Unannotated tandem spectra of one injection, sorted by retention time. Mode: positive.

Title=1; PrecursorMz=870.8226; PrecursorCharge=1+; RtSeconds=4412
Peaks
853.8542 100.0; 549.5697 27.4; 573.6747 23.4; 575.6587 19.3; 599.6858 19.3; 852.9368 18.6;
597.5842 15.6; 835.8884 6.8; 551.6608 5.5; 571.6216 5.0
END

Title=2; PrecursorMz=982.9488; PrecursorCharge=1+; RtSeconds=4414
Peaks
966.0269 100.0; 965.2130 56.0; 964.2678 18.1; 661.8694 17.0; 683.7218 14.8; 925.0763 12.5;
681.7472 11.9; 605.6680 8.8; 685.7355 7.9; 633.6329 7.4
END

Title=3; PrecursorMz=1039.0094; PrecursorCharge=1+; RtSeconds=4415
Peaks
1022.1307 100.0; 689.7994 31.0; 737.8428 21.7; 655.7003 18.2; 1021.4584 10.4; 739.8400 7.3;
653.7261 7.3; 627.6947 5.8; 765.8639 5.2; 1004.0308 4.6
END

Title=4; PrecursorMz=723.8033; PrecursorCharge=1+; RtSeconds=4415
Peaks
606.6540 100.0; 364.3798 51.9; 259.0818 45.8; 167.1274 43.6; 97.1009 40.6; 151.0098 40.1;
659.3075 39.5; 93.9484 38.5; 90.0297 37.0; 650.7053 35.0
END

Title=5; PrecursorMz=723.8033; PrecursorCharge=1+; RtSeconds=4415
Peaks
706.7086 100.0; 705.7797 54.2; 364.4406 39.8; 606.7920 26.2; 707.5981 14.0; 371.4146 12.0;
664.6305 12.0; 663.6875 11.6; 647.4083 8.5; 666.6606 8.2
END

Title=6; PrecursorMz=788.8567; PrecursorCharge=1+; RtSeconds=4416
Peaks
184.0729 100.0; 788.8588 87.7; 185.0765 6.7; 167.9933 4.8; 124.9995 3.3
END

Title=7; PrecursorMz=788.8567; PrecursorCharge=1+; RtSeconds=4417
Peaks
771.9049 100.0; 770.8893 64.6; 184.0479 51.2; 754.0215 22.2; 690.9475 9.4; 729.7045 6.5;
185.0702 6.1; 728.8419 5.6; 647.6913 5.5; 730.7902 5.3
END

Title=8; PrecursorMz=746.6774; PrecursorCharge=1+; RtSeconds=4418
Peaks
369.4130 100.0; 729.7948 30.2; 728.7839 22.5; 592.8919 11.0; 605.7566 9.4; 184.1458 3.4;
686.7025 2.4; 370.1825 2.4
END

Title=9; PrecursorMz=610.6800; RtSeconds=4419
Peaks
610.6783 100.0; 591.6620 12.2; 353.3967 9.6; 297.3344 8.4; 296.3310 7.0; 592.6656 6.5;
352.3936 5.1; 354.4001 2.9; 298.3378 1.9; 301.3290 0.9
END

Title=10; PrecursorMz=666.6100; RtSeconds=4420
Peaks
311.2936 100.0; 647.7216 24.8
END

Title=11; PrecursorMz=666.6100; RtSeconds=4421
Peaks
648.7298 100.0; 610.5437 88.2; 649.6979 64.6; 647.9901 27.9; 609.5323 22.5; 608.5918 18.6;
631.7311 17.2; 606.5653 10.4; 553.4893 10.3; 554.5312 10.0
END

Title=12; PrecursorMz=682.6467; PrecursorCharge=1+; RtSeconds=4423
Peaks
592.6672 100.0; 503.3771 80.6; 97.1011 74.8; 372.2321 71.3; 311.2994 65.7; 360.3756 64.1;
97.8791 62.4; 289.9669 61.2
END

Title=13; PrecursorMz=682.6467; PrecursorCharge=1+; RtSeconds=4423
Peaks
665.7100 100.0; 664.6901 73.2; 624.5666 21.1; 622.5215 14.2; 606.7179 13.6; 626.5142 11.4;
647.6270 10.9; 564.5082 8.3; 369.4550 7.8; 646.7179 7.4
END

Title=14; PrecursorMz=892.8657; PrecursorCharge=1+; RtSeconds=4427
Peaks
875.9855 100.0; 874.9530 45.1; 593.7120 35.0; 591.7770 31.2; 612.7119 22.2; 619.7094 19.2;
605.6996 18.3; 547.6129 16.1; 610.8291 13.2; 857.9445 11.9
END

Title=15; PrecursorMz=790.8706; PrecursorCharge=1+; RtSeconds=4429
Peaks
790.8732 100.0; 184.0730 23.1; 534.5960 4.6; 592.6755 3.7; 185.0769 2.4; 772.8614 1.9;
300.3240 1.6; 97.1015 1.2; 773.8665 0.8; 535.6000 0.8
END

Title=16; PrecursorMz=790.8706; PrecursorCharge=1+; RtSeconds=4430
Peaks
773.9998 100.0; 592.8478 61.8; 773.1886 52.2; 184.0794 11.1; 772.4452 10.9; 649.6620 8.5;
605.6230 7.2; 755.8945 5.3; 774.8075 4.6; 754.9208 4.5
END

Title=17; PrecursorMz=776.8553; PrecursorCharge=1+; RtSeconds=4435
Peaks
759.9436 100.0; 758.9200 22.1; 392.3675 9.1; 760.6499 4.8; 272.2880 2.6
END

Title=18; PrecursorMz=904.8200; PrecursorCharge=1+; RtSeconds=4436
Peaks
605.6606 100.0; 603.6793 62.1; 887.9636 24.8; 604.6765 23.3; 607.6680 9.4; 631.6760 6.4;
602.6976 5.4; 606.6549 5.2; 577.6587 4.7; 887.2463 2.8
END

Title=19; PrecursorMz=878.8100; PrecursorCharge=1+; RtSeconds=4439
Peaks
605.6931 100.0; 577.6788 92.7; 579.6654 92.5; 578.6957 42.5; 604.7352 25.4; 861.9694 21.8;
576.7468 7.6; 603.7314 6.7; 580.6846 6.0; 861.1293 5.4
END

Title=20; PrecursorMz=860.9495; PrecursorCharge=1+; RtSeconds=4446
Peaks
844.0491 100.0; 843.2072 42.2; 563.6885 9.0; 561.6451 8.9; 575.7120 6.6; 601.6805 6.1;
604.7617 5.7; 603.4995 4.0; 587.6263 3.8; 589.6731 3.5
END

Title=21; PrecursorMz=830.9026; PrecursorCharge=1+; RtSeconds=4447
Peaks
814.0314 100.0; 812.9932 84.2; 732.9230 33.4; 184.1319 20.1; 796.0272 16.4; 794.9869 12.0;
770.8729 10.7
END

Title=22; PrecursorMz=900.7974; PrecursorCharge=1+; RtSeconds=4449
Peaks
601.6473 100.0; 883.8843 79.5; 603.6481 41.2; 579.6497 9.1; 599.6262 9.0; 865.8633 8.7;
627.6490 6.9; 577.6630 4.6; 602.7588 4.0; 578.6569 2.6
END

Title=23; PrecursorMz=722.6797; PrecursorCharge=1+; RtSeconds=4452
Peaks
632.7054 100.0; 576.6393 90.1; 133.0865 63.3; 109.1010 43.3; 626.5157 42.5; 135.0795 42.2;
691.8453 39.4; 513.1789 37.9; 395.4102 37.0; 241.9983 35.7
END

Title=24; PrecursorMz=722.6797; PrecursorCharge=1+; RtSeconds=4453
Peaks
705.7144 100.0; 704.8527 33.1; 632.9248 12.7; 706.6375 9.1; 576.8206 6.8; 664.6243 6.5;
665.8883 5.1; 662.6458 5.1; 687.8152 5.0; 243.2766 4.9
END

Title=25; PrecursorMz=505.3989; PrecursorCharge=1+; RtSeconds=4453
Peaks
111.1159 100.0; 95.0855 86.6; 315.9561 83.4; 123.1150 70.9; 492.8822 66.7; 228.2475 63.1;
91.0722 59.8
END

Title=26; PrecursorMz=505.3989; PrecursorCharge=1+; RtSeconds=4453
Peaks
487.4831 100.0; 445.4939 24.5; 488.3990 24.4; 447.2945 11.8; 461.4841 9.1; 227.1782 8.2;
443.4265 8.1; 280.9943 7.7; 335.3693 7.7; 456.0001 6.9
END

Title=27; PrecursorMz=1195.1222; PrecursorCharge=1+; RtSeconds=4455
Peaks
1178.2910 100.0; 1177.4033 33.6; 687.7335 8.1; 531.6486 7.2; 1096.2136 6.8; 1176.6996 5.8;
954.1237 5.2; 483.6742 5.0; 599.6268 4.9; 886.0444 4.6
END

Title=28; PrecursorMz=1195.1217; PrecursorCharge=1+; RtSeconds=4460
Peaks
1180.3984 100.0; 1179.3141 47.8; 1161.1655 13.9; 689.8496 8.6; 1138.0721 8.2; 1056.3184 7.2;
544.6143 7.2; 751.0005 6.9; 696.8477 6.5; 1030.3804 6.4
END

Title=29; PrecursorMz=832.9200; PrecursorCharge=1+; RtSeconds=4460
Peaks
184.0729 100.0; 147.8896 4.0; 185.0754 4.0; 97.1010 4.0; 170.1535 3.9; 713.3484 3.4;
738.5658 3.2; 632.9781 3.1; 471.5051 3.1; 762.2213 3.0
END

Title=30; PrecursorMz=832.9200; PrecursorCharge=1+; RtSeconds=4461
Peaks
815.9740 100.0; 814.9956 50.4; 355.0750 27.4; 356.2453 20.8; 798.0913 11.9; 184.0451 10.0;
772.7130 9.0; 561.6899 8.2; 281.1404 7.6; 773.7113 6.8
END

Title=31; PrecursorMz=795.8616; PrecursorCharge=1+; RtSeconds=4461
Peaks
664.7324 100.0; 132.1382 16.1; 352.3935 14.0; 646.7213 6.6
END

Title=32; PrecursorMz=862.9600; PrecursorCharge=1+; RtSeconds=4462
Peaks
846.0510 100.0; 845.1570 27.5; 563.6708 27.0; 589.6288 17.8; 575.7221 16.2; 577.7609 16.0;
565.6960 11.7; 591.7937 8.9; 603.7709 8.5; 844.3638 8.4
END

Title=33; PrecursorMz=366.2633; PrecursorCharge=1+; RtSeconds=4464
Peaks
348.3768 100.0; 349.3315 78.0; 309.1906 34.1; 331.3657 21.7; 306.3783 18.3; 324.2769 14.0;
310.3113 13.0; 307.1166 10.9; 211.1212 9.4; 293.2509 9.0
END

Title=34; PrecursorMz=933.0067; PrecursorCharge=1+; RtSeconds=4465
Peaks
916.1025 100.0; 633.7054 21.5; 631.6614 13.9; 605.6653 10.8; 915.1259 9.6; 603.6595 7.9;
898.0740 6.7; 635.7194 6.3; 659.7749 5.7; 632.7948 4.9
END

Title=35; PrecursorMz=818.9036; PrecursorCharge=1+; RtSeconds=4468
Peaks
818.9037 100.0; 184.0731 31.7; 185.0769 2.9; 562.6291 2.1; 800.8919 1.4; 356.3861 1.1;
590.6618 0.9; 506.5682 0.8; 300.3266 0.8; 141.0660 0.7
END

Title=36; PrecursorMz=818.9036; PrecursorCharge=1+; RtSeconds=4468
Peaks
802.0145 100.0; 800.9414 31.4; 184.0223 9.3; 547.5668 7.6; 573.6019 4.1; 551.5364 2.7;
545.6333 2.5; 519.6145 2.3; 773.1057 2.1; 521.5527 2.1
END

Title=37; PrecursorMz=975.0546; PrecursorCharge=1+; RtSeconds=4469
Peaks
958.1083 100.0; 653.7063 31.7; 940.1992 30.8; 957.4089 29.2; 629.7238 21.7; 627.7799 13.8;
675.7898 9.9; 922.3101 7.5; 651.7444 6.7; 628.7463 6.5
END

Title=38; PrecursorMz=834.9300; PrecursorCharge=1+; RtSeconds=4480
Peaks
184.0730 100.0; 816.8121 4.8; 563.4995 4.0; 662.7206 3.7; 167.0899 3.6; 97.1023 3.5;
573.0339 3.5; 398.4168 3.2; 131.8795 3.2; 549.1000 3.2
END

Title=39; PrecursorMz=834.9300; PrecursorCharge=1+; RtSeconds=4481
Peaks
817.9351 100.0; 816.7898 63.3; 680.8442 46.5; 563.6793 40.4; 776.6823 24.6; 561.5669 23.5;
357.1146 18.3; 775.8285 18.2; 535.5988 18.1; 549.5657 17.4
END

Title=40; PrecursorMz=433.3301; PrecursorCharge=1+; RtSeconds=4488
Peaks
98.9842 100.0; 149.0232 25.7; 210.9493 18.5; 208.9525 15.0; 123.1168 2.4; 181.9462 2.2
END

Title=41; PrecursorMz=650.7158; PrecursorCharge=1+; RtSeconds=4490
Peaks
632.7471 100.0; 633.7332 73.9; 412.6776 67.9; 454.6508 34.5; 492.7844 34.0; 594.5744 32.9;
562.8636 25.1; 450.6711 21.5; 330.0535 17.1; 520.7466 13.2
END

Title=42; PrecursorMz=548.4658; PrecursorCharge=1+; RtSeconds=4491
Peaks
530.5425 100.0; 531.4390 79.0; 490.4398 19.0; 488.5182 17.6; 472.3907 13.5; 529.8686 13.5;
513.4756 13.0; 264.2504 12.2; 532.2401 9.2; 512.5721 8.0
END

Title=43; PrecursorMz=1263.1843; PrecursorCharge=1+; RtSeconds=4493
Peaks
1247.3568 100.0; 1246.2623 10.8; 339.4104 4.4; 851.0447 4.4; 543.7725 4.0; 421.7447 3.9;
545.6049 3.9; 764.9637 3.9; 1022.2777 3.7; 1029.2275 3.7
END

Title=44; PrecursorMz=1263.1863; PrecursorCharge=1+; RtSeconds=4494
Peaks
1246.4856 100.0; 1245.8822 16.9; 614.0007 7.5; 749.8314 7.4; 1036.3414 6.4; 421.6919 6.2;
954.2439 5.5; 1090.2576 5.1; 1078.2030 4.7; 702.0619 4.5
END

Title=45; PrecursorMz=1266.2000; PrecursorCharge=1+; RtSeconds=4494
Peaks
1249.4813 100.0; 1248.4763 27.6; 1247.8077 11.5; 1099.1431 7.0; 1206.7015 5.3; 425.4160 5.2;
1230.5782 5.0; 477.3116 4.6; 1168.5172 4.5; 1167.3943 4.3
END

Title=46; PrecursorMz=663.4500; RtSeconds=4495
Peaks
607.4878 100.0; 646.8805 45.1; 551.3969 14.2; 645.7187 7.3
END

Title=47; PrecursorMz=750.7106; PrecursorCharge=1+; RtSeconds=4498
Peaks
387.2917 100.0; 651.4764 90.5; 184.0745 86.6; 577.6136 76.6; 560.5264 75.6; 599.3760 74.7;
593.0126 73.5; 148.8610 70.7; 295.0639 67.0; 152.0123 66.5
END

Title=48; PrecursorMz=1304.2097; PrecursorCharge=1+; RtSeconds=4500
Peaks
1287.6135 100.0; 1286.9274 30.5; 1247.9445 23.8; 694.7950 22.4; 1288.5039 21.6; 1193.4783 21.6;
1246.0833 17.1; 722.9114 15.3; 1268.5757 13.7; 1234.5828 12.2
END

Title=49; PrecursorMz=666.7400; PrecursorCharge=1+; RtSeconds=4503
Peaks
666.7400 100.0; 353.3969 11.0; 352.3937 6.9; 647.7247 6.2; 648.7293 5.9; 354.4005 3.2;
357.3917 1.4; 356.3877 0.8
END

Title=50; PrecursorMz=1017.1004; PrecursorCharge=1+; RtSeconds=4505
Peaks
1000.2566 100.0; 999.1938 75.2; 982.2546 54.1; 671.6842 16.5; 717.8639 12.3; 957.8678 10.0;
959.0566 10.0; 964.2021 9.6; 745.6731 8.2; 971.1248 7.6
END

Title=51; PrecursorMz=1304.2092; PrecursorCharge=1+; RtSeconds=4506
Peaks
1286.4979 100.0; 1285.5367 32.5; 695.8401 23.5; 1268.4597 22.1; 1272.2902 18.2; 935.2043 17.2;
1287.4923 16.8; 1246.4966 16.0; 1244.3186 14.7; 665.7332 14.5
END

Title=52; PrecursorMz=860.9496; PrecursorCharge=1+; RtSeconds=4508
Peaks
844.0156 100.0; 842.8503 19.3; 563.6287 5.1; 575.6270 4.2; 604.7122 4.1; 601.6887 4.1;
561.6268 4.0; 587.6112 3.2; 800.9872 2.9; 603.6812 2.8
END

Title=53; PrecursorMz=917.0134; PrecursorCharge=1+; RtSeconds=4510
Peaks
900.0392 100.0; 898.9456 23.2; 617.6741 14.1; 882.0249 10.3; 603.7417 8.3; 856.8864 6.7;
619.6974 6.6; 819.1598 4.0; 900.7754 3.9; 601.7233 3.7
END

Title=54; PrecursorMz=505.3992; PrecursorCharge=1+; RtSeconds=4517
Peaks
109.1010 100.0; 123.1167 58.4; 274.7812 55.1; 357.1979 54.1; 465.8523 53.1; 191.8012 52.4;
239.8830 51.0; 106.9459 50.3; 397.2812 48.5; 443.4255 48.3
END

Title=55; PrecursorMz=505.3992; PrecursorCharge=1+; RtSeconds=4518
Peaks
487.4738 100.0; 488.4199 25.3; 445.3517 7.7; 497.0291 7.1; 461.5447 7.0; 431.4416 5.5;
393.2537 5.4; 447.4323 4.9; 455.9239 4.7; 477.5337 4.5
END

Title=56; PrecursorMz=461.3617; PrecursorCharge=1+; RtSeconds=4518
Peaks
289.1176 100.0; 303.1723 72.7; 141.0993 72.4; 155.1641 41.8; 99.1017 38.4; 307.2168 37.5;
321.3291 25.9; 443.3931 24.3; 444.3080 9.0; 149.0533 7.5
END

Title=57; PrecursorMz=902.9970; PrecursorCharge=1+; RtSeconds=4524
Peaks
603.7131 100.0; 886.0170 40.4; 601.6602 22.8; 605.7098 15.7; 602.7426 7.2; 604.8397 3.7;
629.7349 3.3; 867.9684 3.2; 885.1886 2.9
END

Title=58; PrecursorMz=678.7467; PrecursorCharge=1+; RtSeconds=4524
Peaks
661.6622 100.0; 660.7880 35.1; 524.6228 10.3; 482.7599 8.7; 357.8551 7.9; 662.5739 5.2;
620.6586 5.2; 618.7497 3.7; 643.6551 2.9; 573.6707 2.7
END

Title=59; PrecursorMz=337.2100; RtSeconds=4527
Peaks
319.2607 100.0; 277.2083 44.2; 295.3252 18.1; 320.2116 17.0; 301.2999 13.1; 279.3070 8.9;
291.1688 7.9; 237.2317 5.2; 281.3077 4.5; 293.2753 4.4
END

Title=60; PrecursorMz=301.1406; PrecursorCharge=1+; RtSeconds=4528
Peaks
301.1405 100.0; 282.3159 1.7; 245.0773 1.6; 240.2314 1.4; 283.3192 0.7
END

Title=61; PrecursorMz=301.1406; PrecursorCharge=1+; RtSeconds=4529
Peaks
283.3555 100.0; 240.2994 28.2; 284.3023 26.6; 255.3174 17.8; 241.2133 15.9; 139.1276 8.3;
123.1036 8.3; 243.2750 7.7; 223.1629 7.2; 205.2123 6.9
END

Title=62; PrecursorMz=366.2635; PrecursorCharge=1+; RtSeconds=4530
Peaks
348.3494 100.0; 349.3060 65.1; 309.0512 58.1; 306.2314 24.2; 284.2968 13.3; 331.3109 11.0;
307.2278 7.1; 305.2068 7.0; 325.0917 7.0; 340.2038 6.6
END

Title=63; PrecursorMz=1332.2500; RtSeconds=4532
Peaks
1315.5477 100.0; 1314.9133 24.6; 1233.4124 7.9; 1272.3607 7.1; 825.0106 5.1; 1165.3009 4.6;
395.4874 4.1; 1159.2457 3.7; 1091.3453 3.7; 762.8646 3.5
END

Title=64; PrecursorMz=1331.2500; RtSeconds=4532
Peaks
1314.2712 100.0; 665.8104 6.2; 1312.5262 6.0; 667.7695 5.1; 755.8860 5.0; 1232.2469 4.8;
749.8140 4.3; 681.7919 4.2; 817.9823 3.9; 1158.3202 3.8
END

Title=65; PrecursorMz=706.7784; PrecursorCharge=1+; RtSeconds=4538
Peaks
688.7899 100.0; 689.8005 96.5; 301.2725 76.8; 184.1074 45.5; 576.9224 41.8; 618.8528 24.8;
671.6268 24.5; 646.7686 20.4; 648.6544 15.1; 552.7908 14.9
END

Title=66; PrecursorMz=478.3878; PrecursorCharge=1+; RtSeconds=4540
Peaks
460.4687 100.0; 461.4288 77.4; 418.2893 18.7; 443.3814 18.3; 419.8599 17.8; 442.5092 10.3;
337.4184 7.6; 423.2498 7.4; 451.4207 7.0; 421.4506 6.5
END

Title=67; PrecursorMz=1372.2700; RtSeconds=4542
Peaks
1354.3926 100.0; 1355.2379 29.8; 1327.3695 12.4; 1312.1591 11.3; 1336.6271 11.0; 765.8206 9.1;
737.8066 9.0; 717.7223 8.9; 1313.3170 8.7; 1284.0529 8.6
END

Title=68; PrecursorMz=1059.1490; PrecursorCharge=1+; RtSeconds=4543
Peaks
1042.3707 100.0; 1041.3591 76.5; 1024.2838 26.1; 1006.3717 11.5; 1023.0806 11.2; 996.5762 8.7;
849.3240 6.7; 998.9858 6.6; 1030.3820 5.7; 1000.1519 4.9
END

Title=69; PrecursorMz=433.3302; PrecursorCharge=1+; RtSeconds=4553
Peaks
98.9841 100.0; 149.0229 21.3; 210.9496 20.1; 208.9529 10.4; 433.3340 5.2; 123.1161 2.3;
212.9438 2.1; 261.3280 2.1
END

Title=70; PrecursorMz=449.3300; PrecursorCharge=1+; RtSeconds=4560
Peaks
290.2106 100.0; 431.4681 96.8; 291.2466 94.0; 142.1713 63.0; 432.3578 55.3; 308.3318 48.8;
289.3290 46.6; 309.2734 38.7; 389.3692 33.6; 391.3179 15.5
END

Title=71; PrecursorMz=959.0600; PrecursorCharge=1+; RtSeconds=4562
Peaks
942.0786 100.0; 941.0496 27.4; 659.7091 11.3; 924.0370 7.2; 661.8444 6.6; 685.7258 5.0;
603.7567 4.9; 601.6202 4.5; 575.5205 4.4; 657.7853 4.2
END

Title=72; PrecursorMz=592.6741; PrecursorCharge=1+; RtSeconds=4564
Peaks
592.6745 100.0; 591.6631 10.4; 592.4827 0.7; 592.3936 0.7; 592.4389 0.7; 592.8748 0.7;
592.9179 0.6; 592.9609 0.6; 592.8322 0.6; 592.3062 0.6
END

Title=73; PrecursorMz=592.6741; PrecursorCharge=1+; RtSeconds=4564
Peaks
574.6284 100.0; 575.6165 98.1
END

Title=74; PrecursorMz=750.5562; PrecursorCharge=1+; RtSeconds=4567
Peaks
732.7065 100.0; 390.3108 68.6; 364.2503 62.8; 733.8085 42.7; 732.0046 27.2; 387.4357 21.7;
690.6332 18.5; 663.2122 17.1; 361.4267 16.6; 300.3557 15.2
END

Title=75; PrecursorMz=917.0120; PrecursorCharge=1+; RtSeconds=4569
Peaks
900.0874 100.0; 899.0521 33.1; 617.7773 20.7; 603.7098 11.0; 601.7278 7.3; 619.7295 7.0;
857.0045 6.8; 615.7224 5.3; 618.7687 5.0; 858.0856 4.2
END

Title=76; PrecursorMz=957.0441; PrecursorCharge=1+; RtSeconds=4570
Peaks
940.0670 100.0; 939.2172 37.3; 657.6847 17.6; 922.0289 14.7; 655.6853 14.5; 601.6144 7.1;
607.7556 6.8; 859.0417 6.2; 659.6624 6.0; 654.6871 5.7
END

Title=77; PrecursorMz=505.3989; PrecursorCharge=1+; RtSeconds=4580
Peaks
488.4812 100.0; 447.3932 40.0; 445.4599 34.5; 429.3098 20.6; 461.4200 17.0; 283.1884 16.0;
469.5006 15.8; 281.1286 14.2; 377.3662 13.9; 387.2583 12.8
END

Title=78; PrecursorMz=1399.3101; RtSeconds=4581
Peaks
1382.4545 100.0; 1381.5715 14.1; 1380.7574 9.8; 625.7111 7.6; 824.0021 7.2; 1312.3323 6.7;
805.8208 6.0; 698.0687 5.5; 1232.4791 5.4; 954.2340 5.1
END

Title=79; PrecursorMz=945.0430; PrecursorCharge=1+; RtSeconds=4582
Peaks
928.0692 100.0; 623.6544 48.3; 599.6998 37.9; 927.1887 19.4; 647.6206 7.1; 313.3364 6.5;
671.6122 5.3; 625.7047 5.0; 909.9651 4.5; 885.0469 3.8
END

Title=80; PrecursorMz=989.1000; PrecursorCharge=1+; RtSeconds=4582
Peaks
97.1015 100.0; 171.1119 82.7; 184.0719 82.4; 124.1117 67.5; 689.6491 63.0; 111.1169 58.8;
95.0852 58.3; 970.9918 57.6; 480.6518 44.8; 808.9141 43.1
END

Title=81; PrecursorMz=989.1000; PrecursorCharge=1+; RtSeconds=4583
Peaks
972.2566 100.0; 971.3048 26.9; 689.9409 6.5; 929.1971 6.0; 970.4572 5.2; 903.7778 3.7;
972.8743 3.6; 603.7543 3.0; 717.9324 2.8; 969.0461 2.1
END

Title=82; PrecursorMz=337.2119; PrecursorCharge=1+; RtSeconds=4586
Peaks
319.3321 100.0; 277.2729 35.4; 295.3684 13.8; 221.2518 8.3; 301.3576 7.7; 137.1599 6.0;
279.2292 4.9; 217.1560 4.4; 249.2422 4.3; 163.2119 4.0
END

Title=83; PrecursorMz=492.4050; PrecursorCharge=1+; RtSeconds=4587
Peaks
175.1117 100.0; 167.9929 75.4; 123.0795 54.9; 353.0883 47.4; 121.1027 47.1; 91.0540 46.7;
383.1899 46.5; 186.0135 44.6; 199.1380 44.0; 320.8361 42.1
END

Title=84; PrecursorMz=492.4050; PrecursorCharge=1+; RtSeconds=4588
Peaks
475.5111 100.0; 447.5000 48.4; 432.4180 44.7; 433.4417 29.9; 434.4642 24.2; 457.5130 21.2;
483.3226 12.1; 446.6661 11.1; 435.4629 10.4; 251.0016 9.7
END

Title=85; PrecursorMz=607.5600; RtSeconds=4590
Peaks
590.8321 100.0; 551.5129 28.5; 267.3172 17.8; 589.6619 8.1; 591.5111 4.8; 249.2856 4.5
END

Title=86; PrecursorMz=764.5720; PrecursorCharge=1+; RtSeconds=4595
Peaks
623.5912 100.0; 746.8948 63.3; 747.9481 45.7; 746.1539 20.7; 611.0563 10.4; 184.0775 9.1;
624.4929 8.4; 721.5311 7.8; 705.5042 7.7; 704.7264 7.4
END

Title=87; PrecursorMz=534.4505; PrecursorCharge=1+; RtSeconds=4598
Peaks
446.8061 100.0; 186.9921 95.5; 429.1635 91.0; 179.0398 86.4; 132.0016 81.5; 532.0486 79.1;
113.0864 78.9
END

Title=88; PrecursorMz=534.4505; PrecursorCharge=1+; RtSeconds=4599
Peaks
517.4612 100.0; 516.5659 99.8; 476.4508 33.0; 475.4948 19.9; 499.5692 19.3; 498.6794 18.7;
474.5372 17.2; 471.0247 9.9; 373.3932 9.2; 518.4255 7.4
END

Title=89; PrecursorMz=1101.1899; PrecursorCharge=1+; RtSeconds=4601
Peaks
1084.4196 100.0; 1083.1748 23.0; 1066.3811 7.9; 1041.1709 5.7; 1042.0200 4.8; 1048.3691 3.9;
1085.2656 3.1; 1043.1473 2.3; 802.0946 2.2; 1045.5459 2.1
END

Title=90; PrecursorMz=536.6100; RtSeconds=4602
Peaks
519.3459 100.0; 518.7417 43.7; 520.2579 36.8; 503.2289 34.8; 281.1240 23.8; 504.2638 12.4;
476.3057 6.4; 282.0973 5.9; 477.3713 5.0; 478.3474 4.6
END

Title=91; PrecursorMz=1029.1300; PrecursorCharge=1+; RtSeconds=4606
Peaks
1012.1405 100.0; 1011.1891 41.4; 968.7900 25.7; 993.4431 6.8; 971.0376 6.6; 683.7576 5.7;
916.2544 5.6; 971.8602 5.6; 913.7413 5.5; 748.7288 5.3
END

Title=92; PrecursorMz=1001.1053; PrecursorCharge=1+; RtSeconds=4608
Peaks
984.1061 100.0; 983.0161 41.8; 655.6915 34.2; 653.8026 22.6; 651.8181 9.7; 699.8899 8.5;
966.2985 6.4; 985.1107 6.4; 702.0641 6.4; 964.7393 6.1
END

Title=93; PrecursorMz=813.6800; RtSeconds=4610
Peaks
184.1100 100.0; 795.8907 33.6; 796.7440 8.9; 753.6860 4.0; 795.2313 3.3; 628.8275 3.2;
767.7174 2.8; 755.7089 2.6; 683.6219 2.5
END

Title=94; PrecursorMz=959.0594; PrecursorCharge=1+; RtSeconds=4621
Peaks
942.1642 100.0; 941.0472 29.9; 659.7706 12.9; 924.1027 9.0; 685.8453 8.4; 661.8857 7.4;
577.8325 5.7; 657.8281 5.3; 603.7676 4.9; 923.1057 4.8
END

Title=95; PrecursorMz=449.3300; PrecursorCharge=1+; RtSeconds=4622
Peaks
290.2324 100.0; 431.4132 89.2; 142.1893 81.4; 309.3471 33.8; 308.3022 23.6; 167.1111 16.1;
353.3089 11.2; 267.0893 8.2; 137.1771 7.8; 217.0937 7.7
END

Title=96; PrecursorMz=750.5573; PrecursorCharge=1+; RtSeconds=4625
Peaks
184.0730 100.0; 387.2891 71.8; 325.7087 28.0; 397.3383 27.3; 545.1772 26.9; 323.6505 26.3;
321.9944 25.4; 376.8200 25.0; 600.6115 24.8; 742.4951 22.8
END

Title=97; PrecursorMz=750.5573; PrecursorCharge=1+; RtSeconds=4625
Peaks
732.6385 100.0; 390.2901 55.5; 733.6270 43.6; 364.2751 42.7; 387.3958 14.0; 692.9696 12.6;
690.6434 12.2; 626.8231 9.9; 715.8170 9.8; 652.7191 9.6
END

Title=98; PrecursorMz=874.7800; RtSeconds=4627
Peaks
601.6354 100.0; 575.6784 84.4; 857.9629 67.9; 577.6765 63.4; 603.6772 19.2; 839.9116 9.7;
857.2876 5.5; 573.6247 4.0; 576.8032 3.4; 574.8013 2.4
END

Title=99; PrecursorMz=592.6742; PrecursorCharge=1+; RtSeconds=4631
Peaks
592.6745 100.0; 591.6631 10.6; 592.4382 0.7; 592.3936 0.7; 592.8301 0.7; 592.4835 0.7;
592.9174 0.7; 592.8759 0.6; 592.9615 0.6; 592.3071 0.6
END

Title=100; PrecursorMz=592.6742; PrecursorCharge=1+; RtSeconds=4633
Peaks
574.6128 100.0; 575.6069 83.6
END

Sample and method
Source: Mus musculus; MERS coronavirus
Mass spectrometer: LTQ Orbitrap Velos
Study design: Lipidomics of lungs from hDPP4 transgenic mice infected with mouse-adapted icMERS-CoV at two doses, compared with mock-infected controls, sampled on days 2, 4 and 7. The study is part of a multi-omics compendium of host responses to viral infection.
Dose: 5x10^6 pfu
Strain: C57BL/6J-hDPP4
Time: day 4
Treatment: icMERS-CoV MA1 infection, 5x10^6 pfu
Method: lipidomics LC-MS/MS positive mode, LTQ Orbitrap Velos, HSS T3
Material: lung
Project: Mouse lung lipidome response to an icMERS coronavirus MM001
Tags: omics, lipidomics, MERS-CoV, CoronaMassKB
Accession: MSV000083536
